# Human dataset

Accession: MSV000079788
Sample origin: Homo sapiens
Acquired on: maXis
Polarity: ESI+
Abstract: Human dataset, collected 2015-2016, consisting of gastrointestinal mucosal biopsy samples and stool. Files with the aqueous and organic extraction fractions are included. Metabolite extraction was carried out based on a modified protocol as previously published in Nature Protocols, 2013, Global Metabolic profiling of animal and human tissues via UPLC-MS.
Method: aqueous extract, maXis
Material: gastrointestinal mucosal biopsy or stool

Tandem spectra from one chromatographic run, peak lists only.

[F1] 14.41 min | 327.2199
88.8778 14
147.1218 11
161.1249 11
167.0626 11
177.1217 11
189.1195 11
192.8617 19
233.1670 12
233.8933 11
243.8688 16
245.8724 17
256.1050 13
325.2097 18
327.2209 100

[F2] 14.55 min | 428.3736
109.0924 6
147.1068 6
161.1319 6
185.0461 6
190.8970 5
197.0092 5
232.1656 11
246.1630 6
259.2278 6
298.3260 5
342.1189 5
342.2843 6
399.9113 6
428.3747 100

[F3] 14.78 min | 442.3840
121.0607 9
147.9943 9
164.0099 9
173.0301 10
219.0644 8
230.0730 10
271.1304 14
298.7773 9
327.2177 9
383.1661 9
426.3602 13
440.3755 9
440.4906 9
442.3838 100

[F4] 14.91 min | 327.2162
94.0875 12
106.0588 12
139.9994 11
148.0763 11
202.8572 12
211.8836 13
220.8631 19
230.8495 12
233.8821 19
244.8789 16
245.8686 24
263.8783 12
325.1976 19
327.2141 100

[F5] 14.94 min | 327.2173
115.9583 16
126.9659 10
141.0668 9
186.0761 9
200.0462 11
210.8779 10
215.8781 15
220.8652 13
234.8822 9
243.8635 12
245.8721 9
268.1043 9
325.2047 19
327.2159 100

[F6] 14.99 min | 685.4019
147.9159 5
190.8921 8
373.1947 7
378.0139 6
386.8022 5
432.0690 6
441.1913 6
486.0383 5
610.4222 5
618.7302 5
620.3777 6
683.4067 8
683.5989 6
685.4048 100

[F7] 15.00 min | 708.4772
373.2139 12
439.1764 16
440.1953 15
495.2414 61
495.3271 13
496.2501 38
551.3018 92
552.2979 25
607.3564 100
608.3640 29
609.3829 21
610.3583 12
663.4196 56
664.4302 40

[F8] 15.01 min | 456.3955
115.0631 9
123.9374 9
158.9571 8
166.8722 8
172.1280 8
203.0448 8
218.0286 9
267.9989 9
284.7943 8
286.8812 10
365.9421 8
387.1581 8
441.3902 10
456.3973 100

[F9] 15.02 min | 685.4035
316.9615 12
337.1835 11
353.0870 12
354.9720 9
356.9183 11
379.2515 10
439.2380 11
506.9556 9
516.2214 9
542.8123 9
617.5046 9
674.3899 9
683.3855 12
685.4026 100

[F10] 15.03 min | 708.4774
163.0657 11
205.1519 14
385.1270 12
389.2337 11
495.2393 66
496.2384 23
522.4044 11
551.2996 100
552.3068 24
607.3586 54
608.3547 26
608.3828 30
663.4220 39
664.4281 27

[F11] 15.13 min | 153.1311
94.8925 9
98.0750 10
99.0815 13
109.0740 7
110.0561 8
110.0916 8
111.0866 10
114.0305 16
123.0778 13
125.1131 9
135.0475 8
137.0938 13
138.0648 15
153.1319 100

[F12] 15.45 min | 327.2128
116.9565 12
167.0072 13
215.8795 26
228.8865 14
232.8525 13
233.8830 20
242.1238 11
257.1401 12
259.1073 12
269.1894 14
282.0784 12
285.1682 11
325.1898 25
327.2112 100
